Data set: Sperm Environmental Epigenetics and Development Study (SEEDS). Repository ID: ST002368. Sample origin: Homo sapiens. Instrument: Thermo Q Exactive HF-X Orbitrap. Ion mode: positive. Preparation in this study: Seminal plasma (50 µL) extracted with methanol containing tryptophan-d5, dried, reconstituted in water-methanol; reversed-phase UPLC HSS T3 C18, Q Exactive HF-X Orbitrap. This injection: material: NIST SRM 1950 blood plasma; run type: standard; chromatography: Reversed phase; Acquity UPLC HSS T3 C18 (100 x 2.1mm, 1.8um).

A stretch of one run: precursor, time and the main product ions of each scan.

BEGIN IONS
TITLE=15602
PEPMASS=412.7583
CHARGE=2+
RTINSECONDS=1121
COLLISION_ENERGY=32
504.3441 10
490.3696 21
462.3283 22
396.7707 16
396.2752 52
339.2193 9
335.1673 28
301.1414 32
189.0136 11
184.0733 100
124.9996 11
104.1069 9
100.1118 10
86.0965 39
END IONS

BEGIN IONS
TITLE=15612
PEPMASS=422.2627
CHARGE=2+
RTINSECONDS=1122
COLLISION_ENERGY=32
506.3626 13
505.3475 27
504.3451 100
445.2668 8
341.1790 9
340.1807 60
339.1778 7
338.1638 11
190.0025 11
186.0083 6
184.0737 63
163.0161 15
125.0000 16
86.0965 51
END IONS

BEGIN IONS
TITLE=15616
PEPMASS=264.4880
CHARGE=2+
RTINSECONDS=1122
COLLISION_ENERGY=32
289.9182 16
243.4646 18
236.9563 15
236.4573 41
234.9609 15
234.4595 47
229.4491 11
227.9522 35
227.4514 100
220.4435 21
218.4462 9
146.9743 20
128.9643 8
96.9376 9
END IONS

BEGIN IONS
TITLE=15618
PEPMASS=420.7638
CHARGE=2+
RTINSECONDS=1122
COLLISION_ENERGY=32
505.3524 10
504.3450 46
412.2761 9
411.7766 27
411.2769 8
355.1940 12
337.1823 39
336.1838 13
335.1668 15
236.2363 7
184.0735 100
163.0159 9
125.0002 13
86.0965 33
END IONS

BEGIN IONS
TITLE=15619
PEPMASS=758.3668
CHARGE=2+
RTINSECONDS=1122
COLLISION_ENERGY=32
184.0735 100
124.9998 5
END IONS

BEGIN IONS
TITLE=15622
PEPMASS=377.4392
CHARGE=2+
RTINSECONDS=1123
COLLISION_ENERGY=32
358.9148 14
358.4140 22
356.9197 13
356.4181 23
349.9052 54
349.4091 100
347.4091 12
340.9061 12
340.4036 40
328.4006 26
321.3786 14
316.9612 15
296.9530 20
278.9452 16
END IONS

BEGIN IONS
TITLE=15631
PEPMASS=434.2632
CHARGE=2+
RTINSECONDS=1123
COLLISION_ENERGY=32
526.3284 5
507.3639 24
506.3608 100
447.2855 10
362.1646 17
361.1655 7
223.0268 6
211.0255 6
184.0735 50
181.0247 6
163.0155 17
155.9623 9
125.0001 16
86.0964 47
END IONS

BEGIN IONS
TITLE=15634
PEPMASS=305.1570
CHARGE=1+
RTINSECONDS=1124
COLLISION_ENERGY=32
305.1578 100
290.9626 23
242.9050 10
234.8994 12
221.8839 6
220.8840 77
219.8745 21
218.8683 56
216.8898 9
203.8801 16
202.8733 45
201.8656 20
67.9351 18
51.9404 9
END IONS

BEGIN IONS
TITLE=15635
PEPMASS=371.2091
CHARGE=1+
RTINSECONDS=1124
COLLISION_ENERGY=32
339.1837 49
322.9522 100
311.2957 31
310.9321 52
304.9413 82
220.8842 39
218.8683 37
203.0216 28
202.8735 64
199.0270 26
189.0056 51
185.0113 39
174.9903 24
170.9962 20
END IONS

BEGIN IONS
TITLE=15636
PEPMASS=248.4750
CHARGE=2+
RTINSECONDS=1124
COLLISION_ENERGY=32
289.9207 33
236.4596 34
235.0238 22
234.0295 33
229.4500 29
227.9548 42
227.4523 100
220.4457 47
189.0077 31
188.0220 57
186.0076 25
159.0647 50
146.9757 34
96.9385 26
END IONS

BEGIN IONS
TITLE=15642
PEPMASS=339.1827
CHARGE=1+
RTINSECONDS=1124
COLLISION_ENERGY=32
328.9421 41
322.9516 95
310.9296 100
304.9420 73
292.9149 26
220.8840 93
218.8681 60
203.0222 22
202.8737 92
199.0265 18
189.0060 44
185.0114 28
174.9900 20
170.9952 19
END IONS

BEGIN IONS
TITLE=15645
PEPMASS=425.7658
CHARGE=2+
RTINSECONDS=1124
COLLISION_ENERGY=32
507.3624 53
506.3630 32
491.3798 11
490.3666 49
365.1939 35
344.1983 67
343.1935 88
282.6462 8
281.1376 8
184.0733 100
163.0171 10
125.0004 18
86.0964 56
69.0696 7
END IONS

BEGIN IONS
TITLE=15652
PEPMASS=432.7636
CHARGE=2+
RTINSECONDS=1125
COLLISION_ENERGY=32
526.3317 9
507.3642 20
506.3607 100
447.2914 9
360.1726 11
359.1669 81
358.1689 25
327.2175 5
290.6292 4
184.0727 8
181.0264 5
163.0157 17
124.9999 13
86.0965 39
END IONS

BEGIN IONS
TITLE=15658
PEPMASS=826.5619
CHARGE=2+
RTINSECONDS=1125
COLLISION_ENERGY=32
603.5351 20
530.3614 19
527.3318 22
526.3299 100
524.2656 23
507.3638 15
506.3607 93
504.3447 64
502.3291 42
478.3299 13
363.9845 15
184.0735 50
163.0155 24
124.9999 26
END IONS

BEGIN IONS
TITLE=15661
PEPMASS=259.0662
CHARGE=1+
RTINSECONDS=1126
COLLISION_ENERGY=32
245.0508 100
231.0358 7
227.0473 7
220.8828 5
219.8753 19
218.8677 20
215.0401 98
213.0274 6
201.8671 7
201.0262 8
197.0310 15
185.0292 32
183.0152 6
167.0183 12
END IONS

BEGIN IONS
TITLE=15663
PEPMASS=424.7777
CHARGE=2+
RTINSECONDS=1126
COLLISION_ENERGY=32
507.3640 13
506.3600 61
490.3648 4
365.1917 7
344.1970 13
343.1942 100
184.0743 12
163.0152 8
125.0000 7
86.0964 21
END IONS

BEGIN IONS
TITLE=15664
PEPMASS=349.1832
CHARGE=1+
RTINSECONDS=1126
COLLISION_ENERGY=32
349.1830 100
320.9610 10
302.9461 7
302.7664 2
284.9357 1
272.9812 5
228.8756 1
218.8917 6
216.8724 5
214.8879 1
200.8809 6
199.8727 2
END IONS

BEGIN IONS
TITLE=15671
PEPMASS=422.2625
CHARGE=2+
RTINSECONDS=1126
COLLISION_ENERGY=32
507.3645 22
506.3609 100
502.3280 16
447.2856 11
339.1661 8
338.1653 40
337.1669 21
190.0034 8
189.0056 12
184.0735 36
170.9954 12
163.0155 23
125.0001 18
86.0965 50
END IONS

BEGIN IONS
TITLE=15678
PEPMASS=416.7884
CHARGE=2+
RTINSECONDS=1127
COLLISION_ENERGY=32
507.3603 12
506.3587 66
328.2178 26
327.2172 100
260.7068 8
184.0741 13
163.0155 14
104.1069 8
91.0543 12
86.0968 31
END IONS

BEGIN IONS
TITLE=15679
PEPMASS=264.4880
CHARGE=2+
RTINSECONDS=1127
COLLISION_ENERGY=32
289.9179 16
243.9639 7
243.4648 16
236.9572 19
236.4572 45
234.9602 14
234.4592 44
229.4475 11
227.9514 31
227.4516 100
220.4438 22
146.9745 20
128.9637 9
96.9374 9
END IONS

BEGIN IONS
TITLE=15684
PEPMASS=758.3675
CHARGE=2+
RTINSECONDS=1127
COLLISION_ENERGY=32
598.8925 5
184.0735 100
125.0001 5
END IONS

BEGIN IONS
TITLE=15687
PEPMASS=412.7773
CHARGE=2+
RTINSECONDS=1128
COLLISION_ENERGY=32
507.3624 12
506.3612 65
464.3504 7
361.1833 7
351.2231 6
341.2393 5
337.2049 34
320.1970 11
319.1946 100
301.1439 5
184.0743 5
163.0168 10
125.0005 8
86.0965 28
END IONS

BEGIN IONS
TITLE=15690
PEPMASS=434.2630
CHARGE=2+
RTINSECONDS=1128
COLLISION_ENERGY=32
526.3318 5
507.3653 21
506.3591 100
447.2854 8
362.1642 15
361.1679 7
184.0736 69
163.0163 15
157.0179 5
155.9632 9
125.0005 13
104.1071 6
86.0963 43
81.0694 5
END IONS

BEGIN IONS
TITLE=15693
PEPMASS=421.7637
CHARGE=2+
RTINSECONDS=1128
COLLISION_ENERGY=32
507.3644 23
506.3606 100
502.3306 13
447.2880 8
338.1653 30
337.1671 22
336.1704 12
335.1627 19
185.0130 8
184.0736 27
170.9951 13
163.0157 17
125.0000 16
86.0965 44
END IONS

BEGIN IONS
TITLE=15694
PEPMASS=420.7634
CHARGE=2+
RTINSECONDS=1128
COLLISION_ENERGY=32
507.3636 22
506.3611 88
502.3303 12
447.2862 8
357.2118 7
336.1696 15
335.1667 100
334.1698 30
333.1524 17
303.2188 7
184.0733 8
163.0158 16
125.0005 9
86.0965 34
END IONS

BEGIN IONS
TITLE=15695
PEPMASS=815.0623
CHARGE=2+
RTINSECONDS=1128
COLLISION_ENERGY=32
1127.7888 9
1126.8044 7
603.5355 19
525.2645 8
524.2650 16
507.3637 12
506.3610 60
503.3333 22
502.3294 100
443.2570 7
363.9857 7
184.0735 19
163.0157 14
125.0001 12
END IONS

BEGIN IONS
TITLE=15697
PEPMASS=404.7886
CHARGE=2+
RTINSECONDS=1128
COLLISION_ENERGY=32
507.3658 19
506.3611 89
502.3207 4
447.2944 7
339.2394 5
335.2430 12
322.2276 22
321.2272 100
304.2223 14
303.2169 77
184.0756 4
163.0143 14
125.0004 13
86.0963 31
END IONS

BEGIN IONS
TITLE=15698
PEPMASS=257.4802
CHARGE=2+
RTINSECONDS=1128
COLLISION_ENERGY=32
242.9993 20
227.4532 13
224.9870 28
219.8814 16
218.8806 33
217.8813 27
214.9662 16
210.9719 100
202.8853 36
196.9570 73
194.9782 44
180.9614 73
140.0681 13
125.0269 38
END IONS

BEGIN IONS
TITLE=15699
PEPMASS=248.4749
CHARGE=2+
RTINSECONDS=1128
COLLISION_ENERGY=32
289.9195 21
236.4568 38
234.0281 18
229.4474 20
227.9512 30
227.4515 100
220.4442 37
220.0399 15
188.0211 40
186.0049 16
159.0666 40
147.9904 16
146.9752 33
99.0437 15
END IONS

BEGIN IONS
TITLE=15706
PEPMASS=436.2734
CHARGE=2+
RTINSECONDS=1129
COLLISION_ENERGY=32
609.3067 22
506.3633 100
334.1700 27
321.2310 33
303.2156 38
291.8005 27
289.6501 21
240.1008 27
184.0734 92
158.1622 23
104.1066 27
86.0965 51
81.0699 30
67.0546 24
END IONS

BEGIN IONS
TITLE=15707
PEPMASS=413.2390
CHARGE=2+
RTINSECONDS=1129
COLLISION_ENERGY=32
507.3681 17
506.3600 61
464.3527 8
361.1832 5
351.2250 6
341.2387 5
338.2110 5
337.2054 28
320.1957 18
319.1943 100
184.0733 12
163.0162 10
125.0003 9
86.0964 24
END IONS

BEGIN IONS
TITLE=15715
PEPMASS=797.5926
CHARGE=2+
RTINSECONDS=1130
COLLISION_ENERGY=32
1092.8517 5
809.5788 9
808.5814 24
797.5853 12
786.6027 11
749.5105 9
625.5144 10
506.3606 14
503.3348 7
502.3286 34
185.0764 6
184.0734 100
146.9819 17
124.9999 9
END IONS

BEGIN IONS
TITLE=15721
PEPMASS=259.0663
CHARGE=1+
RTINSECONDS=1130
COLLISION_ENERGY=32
245.0508 100
231.0385 6
227.0477 7
220.8846 5
219.8768 15
218.8682 22
215.0401 100
213.0275 6
201.8663 7
201.0256 7
197.0302 18
185.0297 28
167.0169 11
67.9353 6
END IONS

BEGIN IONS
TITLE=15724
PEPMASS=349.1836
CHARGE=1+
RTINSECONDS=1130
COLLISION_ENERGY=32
349.1833 100
320.9593 10
302.9488 7
272.9846 4
218.8910 6
216.8728 4
202.8726 1
200.8792 7
199.8725 1
139.0148 1
END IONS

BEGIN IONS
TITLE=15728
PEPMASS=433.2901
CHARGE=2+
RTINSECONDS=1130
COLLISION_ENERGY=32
506.3622 12
424.7834 22
424.2906 5
423.7874 16
359.1690 5
262.2533 11
256.0058 5
184.0736 100
125.0004 7
86.0965 19
END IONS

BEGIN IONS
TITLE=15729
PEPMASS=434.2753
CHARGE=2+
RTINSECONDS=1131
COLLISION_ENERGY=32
506.3606 17
425.2842 14
424.7838 24
262.2530 11
259.0009 8
185.0767 7
184.0735 100
124.9998 8
86.0964 18
END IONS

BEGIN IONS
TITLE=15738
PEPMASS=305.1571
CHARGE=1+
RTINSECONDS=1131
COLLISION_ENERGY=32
305.1577 100
290.9619 22
242.9042 9
234.8990 13
221.8857 8
220.8839 71
219.8744 20
218.8682 55
216.8906 8
203.8796 16
202.8733 47
201.8661 20
67.9350 17
51.9404 11
END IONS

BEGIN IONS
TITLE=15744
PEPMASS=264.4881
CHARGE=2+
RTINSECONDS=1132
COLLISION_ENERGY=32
289.9171 15
243.4648 15
236.9565 15
236.4569 44
234.9605 14
234.4595 47
229.4492 11
227.9519 32
227.4517 100
220.9462 8
220.4435 19
218.4454 8
146.9747 17
96.9379 10
END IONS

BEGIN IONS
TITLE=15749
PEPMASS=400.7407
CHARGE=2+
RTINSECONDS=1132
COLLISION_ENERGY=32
474.1520 19
473.1679 14
462.3363 27
365.9066 22
365.4027 29
335.1642 17
312.2947 19
311.2942 100
216.9551 14
184.0724 17
95.0849 18
86.0961 21
81.0706 13
57.0703 13
END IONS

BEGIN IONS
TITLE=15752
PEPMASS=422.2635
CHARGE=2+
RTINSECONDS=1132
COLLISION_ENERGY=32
507.3636 23
506.3610 100
502.3317 13
339.1684 7
338.1671 43
337.1663 16
190.0042 9
189.0058 8
184.0739 35
171.9930 8
170.9952 9
163.0156 22
125.0004 12
86.0966 42
END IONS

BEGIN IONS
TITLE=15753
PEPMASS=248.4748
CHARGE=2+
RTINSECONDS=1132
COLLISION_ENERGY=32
289.9221 22
236.4585 46
234.0304 42
233.1547 22
229.4475 22
227.9535 43
227.4527 100
220.4453 40
189.0069 29
188.0221 63
186.0079 20
159.0664 47
147.9914 32
146.9749 45
END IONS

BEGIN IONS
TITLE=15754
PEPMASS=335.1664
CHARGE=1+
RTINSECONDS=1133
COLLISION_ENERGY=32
335.1620 100
333.1512 28
331.1369 7
321.2270 18
306.9810 5
303.2181 12
303.1427 7
288.9682 5
283.1144 4
237.0580 4
218.8884 5
216.8759 7
200.8812 9
72.9372 3
END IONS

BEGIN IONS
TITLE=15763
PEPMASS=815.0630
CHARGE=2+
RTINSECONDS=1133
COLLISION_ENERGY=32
603.5369 7
524.2646 6
507.3627 4
506.3609 22
503.3347 8
502.3293 37
464.3508 4
186.0780 8
185.0765 18
184.0735 100
163.0157 6
125.0000 10
END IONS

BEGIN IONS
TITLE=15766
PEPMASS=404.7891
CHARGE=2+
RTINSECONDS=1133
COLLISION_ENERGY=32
506.3579 20
465.3491 15
464.3506 100
332.1768 15
331.1755 14
321.2275 28
303.2195 14
189.0052 10
184.0719 9
173.0121 10
125.0002 12
86.0965 36
71.0858 9
57.0701 10
END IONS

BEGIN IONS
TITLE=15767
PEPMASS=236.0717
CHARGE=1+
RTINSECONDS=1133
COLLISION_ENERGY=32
221.9546 15
208.0467 15
207.9673 16
176.0220 41
175.9965 20
174.0060 91
130.9433 18
127.9681 15
125.9723 39
108.9588 20
107.9616 100
106.9632 17
83.9293 15
51.9404 19
END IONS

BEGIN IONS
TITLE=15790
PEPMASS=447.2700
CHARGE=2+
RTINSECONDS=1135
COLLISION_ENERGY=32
552.3326 8
532.3649 12
507.3611 20
506.3612 100
388.1782 12
302.7905 17
254.0835 7
189.0054 7
184.0735 86
181.0247 10
163.0152 26
124.9996 24
91.0543 13
86.0967 56
END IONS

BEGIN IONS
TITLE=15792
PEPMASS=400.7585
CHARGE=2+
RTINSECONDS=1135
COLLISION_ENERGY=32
463.3410 23
462.3347 100
340.1800 17
338.1814 7
337.1802 16
311.2947 37
203.0232 9
199.0282 8
189.0049 16
185.0112 12
184.0741 14
174.9915 7
170.9950 7
86.0964 36
END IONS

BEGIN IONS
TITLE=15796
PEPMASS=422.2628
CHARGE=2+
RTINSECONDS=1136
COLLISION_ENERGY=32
507.3636 23
506.3606 100
502.3300 13
447.2841 8
339.1641 9
338.1648 46
337.1664 16
336.1638 7
190.0029 11
189.0051 11
184.0735 33
163.0158 20
125.0002 17
86.0964 49
END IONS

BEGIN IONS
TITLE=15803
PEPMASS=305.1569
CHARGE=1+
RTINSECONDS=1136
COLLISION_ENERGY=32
305.1577 100
290.9625 21
242.9048 11
234.8996 12
221.8848 8
220.8839 73
219.8749 21
218.8681 57
216.8896 9
203.8795 15
202.8734 46
201.8656 19
67.9350 19
51.9403 11
END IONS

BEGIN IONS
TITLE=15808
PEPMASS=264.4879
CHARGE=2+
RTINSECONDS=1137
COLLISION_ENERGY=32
289.9179 15
243.4647 18
236.9570 17
236.4570 48
234.9598 15
234.4597 49
229.4489 9
227.9515 33
227.4515 100
220.9454 8
220.4439 26
146.9743 21
128.9630 9
96.9379 9
END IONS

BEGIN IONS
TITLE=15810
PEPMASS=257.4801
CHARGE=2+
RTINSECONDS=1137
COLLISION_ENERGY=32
227.4530 19
224.9887 37
219.8795 16
218.8791 28
217.8814 26
214.9684 15
210.9719 100
202.8859 33
196.9563 69
194.9772 42
180.9614 69
166.9471 15
140.0700 13
125.0269 41
END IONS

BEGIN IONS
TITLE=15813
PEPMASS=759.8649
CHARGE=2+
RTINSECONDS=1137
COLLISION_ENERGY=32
598.8922 6
185.0767 8
184.0735 100
125.0000 5
END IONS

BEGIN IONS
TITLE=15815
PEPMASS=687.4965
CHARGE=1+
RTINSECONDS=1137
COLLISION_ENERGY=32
687.4991 100
620.7058 1
383.2588 2
327.2335 1
319.2210 1
302.8193 1
302.7501 1
184.0723 1
171.8903 1
171.8621 1
END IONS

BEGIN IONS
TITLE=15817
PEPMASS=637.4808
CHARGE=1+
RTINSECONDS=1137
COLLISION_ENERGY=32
637.4802 100
381.2435 2
335.2524 1
325.2180 2
313.2747 2
302.8105 1
113.9678 1
END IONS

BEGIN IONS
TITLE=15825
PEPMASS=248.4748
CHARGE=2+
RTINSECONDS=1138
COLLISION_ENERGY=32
289.9211 29
236.4560 46
234.0310 30
233.1552 19
229.4520 23
227.9522 42
227.4523 100
220.4457 55
188.0218 70
186.0081 22
159.0654 46
147.9915 34
146.9753 32
96.9380 19
END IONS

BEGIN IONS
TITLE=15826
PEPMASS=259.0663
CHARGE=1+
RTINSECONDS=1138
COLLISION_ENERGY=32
245.0509 100
227.0511 9
220.8837 6
219.8755 20
218.8682 24
215.0403 96
203.8825 5
201.8657 9
201.0253 9
197.0292 14
185.0302 30
183.0159 6
167.0184 10
67.9351 9
END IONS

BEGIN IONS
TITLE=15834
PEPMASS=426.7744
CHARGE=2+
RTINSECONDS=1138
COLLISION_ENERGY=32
491.3680 16
490.3654 61
417.2837 12
366.1928 9
364.1802 11
362.1823 14
361.1761 10
184.1091 9
184.0737 100
125.0001 10
104.1070 9
86.0962 38
83.0848 8
69.0698 10
END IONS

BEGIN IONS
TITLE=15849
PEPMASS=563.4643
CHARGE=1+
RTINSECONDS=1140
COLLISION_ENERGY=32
563.4655 100
302.7843 1
140.8535 1
62.6110 1
62.6027 3
END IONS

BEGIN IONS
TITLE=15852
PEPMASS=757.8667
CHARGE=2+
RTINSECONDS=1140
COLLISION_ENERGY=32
757.8640 6
598.8912 9
184.0734 100
124.9999 4
END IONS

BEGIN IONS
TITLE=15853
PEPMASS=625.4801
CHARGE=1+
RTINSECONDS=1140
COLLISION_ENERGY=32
625.4883 100
338.2771 8
337.2712 5
157.1022 6
119.0853 7
109.1013 6
107.0865 6
105.0702 6
95.0853 14
93.0697 8
91.0547 9
81.0696 12
79.0540 6
67.0544 12
END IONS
